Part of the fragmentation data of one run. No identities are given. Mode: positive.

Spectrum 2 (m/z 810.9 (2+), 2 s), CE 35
strong (>30%): 679.8 680.5 736.3 737.0 1164.5
medium (5-30%): 308.3 666.1 722.6 727.6 788.1 793.0 794.1 994.5 1065.4 1066.6 1165.5 1221.6 1222.7
weak (<5%): 290.1 439.1 456.2 538.3 611.4 626.2 667.0 671.4 723.5 728.4 801.5 995.4 1136.6 1166.6 1223.8 1359.7

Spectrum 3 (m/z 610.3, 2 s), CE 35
strong (>30%): 397.2 398.2 448.2 449.2 578.3
medium (5-30%): 195.2 236.2 365.2 366.3 368.2 369.2 435.4 436.2 437.2 577.3 592.2
weak (<5%): 174.2 192.2 196.3 224.2 225.3 237.3 336.3 337.3 348.1 349.3 367.5 380.1 414.3 434.2 593.3

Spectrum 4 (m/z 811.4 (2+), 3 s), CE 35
strong (>30%): 680.1 736.3 737.0
medium (5-30%): 665.8 666.5 680.9 722.7 727.7 788.2 788.9 793.2 1065.4 1066.4 1164.5 1165.5 1221.6 1222.6
weak (<5%): 308.3 439.3 456.3 681.5 723.5 728.5 738.0 780.4 793.9 801.6 994.4 995.4 1166.6 1223.5

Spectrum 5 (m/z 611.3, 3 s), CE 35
strong (>30%): 397.2 398.2 399.2 449.3 450.3 579.4
medium (5-30%): 195.2 196.3 197.3 236.3 237.3 336.1 366.2 367.3 369.2 370.2 436.3 437.2 438.2 448.2 593.2
weak (<5%): 174.3 193.3 225.3 238.3 337.3 338.2 365.2 368.3 381.3 415.3 435.5 566.0 577.8 578.7 594.2

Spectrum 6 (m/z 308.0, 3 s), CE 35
strong (>30%): 244.1 265.9 280.0
medium (5-30%): 175.1 202.1 208.1 209.2 245.0
weak (<5%): 180.2 238.1

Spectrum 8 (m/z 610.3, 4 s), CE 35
strong (>30%): 397.2 398.2 448.2 449.2
medium (5-30%): 195.1 236.2 365.3 366.2 368.3 436.2 437.2 577.2 578.3
weak (<5%): 174.2 196.2 224.2 337.2 367.6 369.3 434.2 435.5 592.2

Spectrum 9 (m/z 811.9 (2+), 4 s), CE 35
strong (>30%): 681.0 736.8 737.5
medium (5-30%): 666.6 680.1 723.1 723.9 789.0 794.4 1164.5 1165.5 1166.5 1223.6
weak (<5%): 308.2 665.8 667.3 672.0 728.1 729.0 738.4 793.7 802.2 995.4 996.5 1065.6 1066.5 1067.5 1167.5 1221.7 1222.6 1224.6

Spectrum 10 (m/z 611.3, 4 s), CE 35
strong (>30%): 397.3 398.3 399.2 449.2 450.2 579.3
medium (5-30%): 195.1 196.2 236.2 366.2 367.2 370.3 436.2 437.3 438.3 448.2 578.6 593.2
weak (<5%): 174.3 193.2 197.2 237.2 238.2 365.1 368.2 369.2 382.3 406.2 435.2 562.3 594.3

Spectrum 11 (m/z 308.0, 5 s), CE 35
strong (>30%): 244.1 266.0 280.1
medium (5-30%): 175.1 202.0 208.1 209.1 238.1 245.2
weak (<5%): 180.2

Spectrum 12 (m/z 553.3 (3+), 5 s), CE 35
strong (>30%): 542.0 575.4 621.9 631.9 690.5 701.5
medium (5-30%): 425.8 451.4 457.2 466.2 468.0 472.4 489.3 496.3 498.1 519.7 520.4 527.4 528.3 529.4 530.4 532.1 533.5 538.4 547.4 583.4 622.8 632.7 676.3 677.0 678.3 681.6 682.4 724.8 733.1 747.0

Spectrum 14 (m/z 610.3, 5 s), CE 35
strong (>30%): 397.2 398.2 448.3 449.3 578.3
medium (5-30%): 195.2 196.1 236.2 365.2 366.2 368.3 369.3 436.3 437.2
weak (<5%): 174.3 224.2 237.1 354.0 414.2 561.3 577.4 592.2 593.3

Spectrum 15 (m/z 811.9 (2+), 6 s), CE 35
strong (>30%): 680.9 736.7 737.4
medium (5-30%): 666.1 666.9 680.1 723.2 788.8 794.4 1066.5 1067.5 1164.5 1165.5 1166.5 1222.5 1223.6
weak (<5%): 308.2 724.0 728.1 729.0 738.4 780.4 789.6 793.7 802.5 995.6 996.5 1065.5 1167.6 1221.4 1224.6 1360.6

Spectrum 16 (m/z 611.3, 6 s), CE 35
strong (>30%): 397.2 398.2 399.3 449.2 450.2 579.3
medium (5-30%): 195.1 196.1 236.1 237.2 365.2 366.2 367.2 369.2 370.3 437.1 438.2 448.2 578.4
weak (<5%): 174.2 197.3 224.2 238.3 337.2 338.2 368.2 381.3 435.6 436.3 562.4 593.1 594.1

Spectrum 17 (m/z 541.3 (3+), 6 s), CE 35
strong (>30%): 736.5
medium (5-30%): 491.3 509.6 680.0
weak (<5%): 497.8 525.7 582.9 737.3

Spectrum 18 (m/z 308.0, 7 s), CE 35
strong (>30%): 202.0 244.1 266.0 280.0
medium (5-30%): 175.0 208.1 209.1 245.2
weak (<5%): 180.1 216.2 223.0 238.0

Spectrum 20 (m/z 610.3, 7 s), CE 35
strong (>30%): 397.2 398.2 448.2 449.2 578.2
medium (5-30%): 195.2 196.2 236.2 365.3 366.3 368.2 369.2 436.2 437.1 577.3
weak (<5%): 174.2 192.1 224.3 237.3 434.2 435.3 561.4 592.4 593.2

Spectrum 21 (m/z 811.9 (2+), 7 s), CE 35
strong (>30%): 680.6 737.3
medium (5-30%): 666.7 681.4 723.7 728.8 736.1 789.0 794.4 1066.7 1165.6 1166.5
weak (<5%): 308.5 533.5 539.3 682.7 723.1 727.9 738.3 793.8 802.1 994.9 1065.7 1067.6 1164.4 1167.7 1222.5 1223.5

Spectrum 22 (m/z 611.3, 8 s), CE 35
strong (>30%): 397.2 398.3 399.3 449.2 450.3 579.2
medium (5-30%): 195.1 196.3 197.2 236.1 365.2 366.3 367.2 368.3 369.4 370.2 436.3 437.1 438.3 448.2 578.1
weak (<5%): 174.3 192.2 193.3 237.3 336.2 337.3 382.3 413.9 562.2 593.4 594.3

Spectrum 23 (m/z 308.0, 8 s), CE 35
strong (>30%): 244.0 266.0 280.0
medium (5-30%): 175.1 202.0 208.1 209.2 245.1
weak (<5%): 180.2 216.1 223.1 238.1

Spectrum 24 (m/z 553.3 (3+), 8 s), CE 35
strong (>30%): 542.1 632.0 690.5
medium (5-30%): 425.9 451.5 457.0 460.8 468.1 473.8 481.1 481.9 489.6 527.7 529.5 530.4 533.3 534.0 538.5 539.3 541.4 547.2 575.5 576.4 621.8 622.5 630.4 632.8 676.3 677.0 677.9 681.9 691.5 701.5 724.6 733.1 746.9

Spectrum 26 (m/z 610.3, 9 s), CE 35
strong (>30%): 397.3 398.3 448.2 449.2 578.3
medium (5-30%): 195.1 236.3 365.2 366.3 368.3 369.2 436.3 437.3 577.4
weak (<5%): 174.2 196.2 224.2 225.2 237.3 337.2 348.5 435.5 592.3 593.3

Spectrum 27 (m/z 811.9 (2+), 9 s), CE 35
strong (>30%): 737.1
medium (5-30%): 666.7 680.1 680.7 681.5 723.2 738.0 788.8 794.3 1067.4 1164.4 1165.4 1166.5 1223.5
weak (<5%): 308.3 667.4 724.2 728.5 789.5 793.7 795.0 802.6 995.6 996.5 1065.5 1066.5 1167.6 1222.5

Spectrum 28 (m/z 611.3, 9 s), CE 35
strong (>30%): 397.2 398.2 399.3 449.2 450.2 579.3
medium (5-30%): 195.2 196.2 236.1 365.2 366.2 367.2 369.2 370.2 436.2 437.2 438.2 448.3 578.5 593.3
weak (<5%): 174.2 197.1 224.3 237.2 238.1 338.2 368.3 381.3 415.3 435.3 594.3

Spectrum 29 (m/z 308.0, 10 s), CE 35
strong (>30%): 244.1 266.0 280.0
medium (5-30%): 175.0 202.1 208.1 209.2 245.0
weak (<5%): 180.2 216.2 238.2

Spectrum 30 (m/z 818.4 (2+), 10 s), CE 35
strong (>30%): 680.0 736.3 777.7 786.5 1164.5
medium (5-30%): 455.2 472.2 571.3 666.0 688.3 722.6 737.0 744.2 778.5 800.7 801.3 802.0 808.4 994.4 1065.4 1066.5 1165.6 1221.6 1358.6
weak (<5%): 308.2 442.0 642.3 687.6 727.6 744.9 795.7 809.5 1037.5 1180.6 1222.4 1359.7

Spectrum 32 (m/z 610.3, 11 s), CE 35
strong (>30%): 397.2 398.2 448.2 449.2 578.4
medium (5-30%): 195.2 196.2 236.2 365.1 366.3 368.2 369.3 436.2 437.2 577.4
weak (<5%): 174.2 175.1 224.2 225.2 237.2 367.2 399.4 414.2 434.3 435.2 561.2 592.2 593.1

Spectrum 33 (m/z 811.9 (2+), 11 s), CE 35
strong (>30%): 680.9 736.7 737.4
medium (5-30%): 666.6 680.2 722.8 723.6 728.5 788.8 793.8 794.5 1066.5 1067.5 1164.5 1165.5 1166.5 1222.6 1223.6
weak (<5%): 308.2 665.7 667.4 738.5 789.5 802.6 995.4 996.4 1065.5 1167.5 1221.6 1224.6

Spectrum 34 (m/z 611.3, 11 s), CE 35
strong (>30%): 397.3 398.2 399.2 449.2 450.3 579.2
medium (5-30%): 195.2 196.2 197.2 236.1 237.2 365.4 366.2 367.2 368.1 369.2 370.3 436.4 437.2 438.2 448.2 594.3
weak (<5%): 193.3 225.0 238.2 338.2 415.2 578.3 593.3

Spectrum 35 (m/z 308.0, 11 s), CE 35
strong (>30%): 244.1 266.0 280.0
medium (5-30%): 175.2 202.1 208.1 209.2 245.2
weak (<5%): 180.2 223.1 237.9

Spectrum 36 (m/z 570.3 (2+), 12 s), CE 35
strong (>30%): 541.5
medium (5-30%): 483.0 492.1 505.8 539.5 561.3 561.9
weak (<5%): 408.2 449.1 506.5

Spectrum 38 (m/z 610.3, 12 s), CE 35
strong (>30%): 397.2 398.2 448.2 449.2
medium (5-30%): 195.1 196.2 236.2 365.2 366.2 369.3 436.3 437.3 578.2
weak (<5%): 174.2 224.2 237.2 337.3 367.3 368.2 380.3 434.1 435.3 561.3 577.3 592.4 593.2

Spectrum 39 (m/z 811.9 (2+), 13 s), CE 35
strong (>30%): 680.9 736.8 737.5
medium (5-30%): 666.1 666.8 680.1 723.2 728.6 788.8 789.4 793.8 794.5 1066.5 1067.5 1164.6 1165.5 1166.6 1222.6 1223.6
weak (<5%): 308.2 667.4 671.8 682.1 724.0 727.8 738.4 802.4 995.5 996.5 1065.4 1167.6 1221.6 1224.6

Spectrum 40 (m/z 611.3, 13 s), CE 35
strong (>30%): 397.2 398.2 399.2 449.2 450.2 579.3
medium (5-30%): 195.2 196.2 365.1 366.2 367.2 369.2 370.2 436.2 437.2 438.2 448.2 578.2 593.1
weak (<5%): 197.3 224.1 225.3 236.3 237.2 238.2 337.3 338.2 349.2 368.1 435.1 562.3 577.4 582.1 594.2

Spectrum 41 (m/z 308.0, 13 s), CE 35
strong (>30%): 202.0 244.1 265.9 280.1
medium (5-30%): 175.0 208.1 209.2 245.1
weak (<5%): 180.2 216.2 223.0 238.1

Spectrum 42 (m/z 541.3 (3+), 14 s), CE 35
strong (>30%): 736.6
medium (5-30%): 491.4 509.6
weak (<5%): 456.3 497.7 525.7 626.3 680.0 737.6

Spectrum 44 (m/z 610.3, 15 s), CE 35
strong (>30%): 397.2 398.2 448.1 449.2 578.2
medium (5-30%): 195.1 236.3 365.3 366.3 368.0 369.2 436.1 437.2
weak (<5%): 174.0 196.2 224.3 237.3 337.2 349.1 381.3 435.2 560.5 592.4 593.3

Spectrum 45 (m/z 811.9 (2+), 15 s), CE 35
strong (>30%): 680.9 736.7 737.4
medium (5-30%): 666.7 680.2 723.1 728.2 789.0 793.8 794.4 1066.5 1067.5 1164.6 1165.6 1166.5 1222.5 1223.6
weak (<5%): 308.2 665.8 667.4 671.9 682.2 724.0 729.0 780.2 788.4 802.4 994.3 995.4 1065.4 1167.5 1221.5 1224.6

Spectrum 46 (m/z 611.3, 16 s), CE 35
strong (>30%): 397.2 398.3 399.2 449.2 450.2 579.3
medium (5-30%): 195.1 196.1 236.2 237.3 365.2 366.2 367.3 369.2 370.1 437.1 438.2 448.2 578.5 593.2
weak (<5%): 175.4 197.2 349.3 368.3 382.3 415.2 435.2 436.2 594.2

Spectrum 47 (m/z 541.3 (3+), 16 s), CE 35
strong (>30%): 736.5
medium (5-30%): 491.3 509.7 525.7
weak (<5%): 497.8 626.3 679.8 680.4

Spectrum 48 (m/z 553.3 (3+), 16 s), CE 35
strong (>30%): 532.3 538.4 542.2 575.4 632.0 676.6 681.7 690.4 691.0 701.5
medium (5-30%): 425.7 451.6 457.0 460.8 468.5 473.8 481.2 489.7 498.2 504.4 527.8 529.1 530.0 533.4 541.5 583.2 621.7 622.5 630.8 668.2 668.9 677.5 680.4 702.4 733.1 746.6

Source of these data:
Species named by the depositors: Spinacia oleracea
Acquired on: LTQ-FT (Thermo Fisher Scientific)
Sample: cultivar: Nihon; tissue: leaf; organism: Spinacia oleracea
Dataset: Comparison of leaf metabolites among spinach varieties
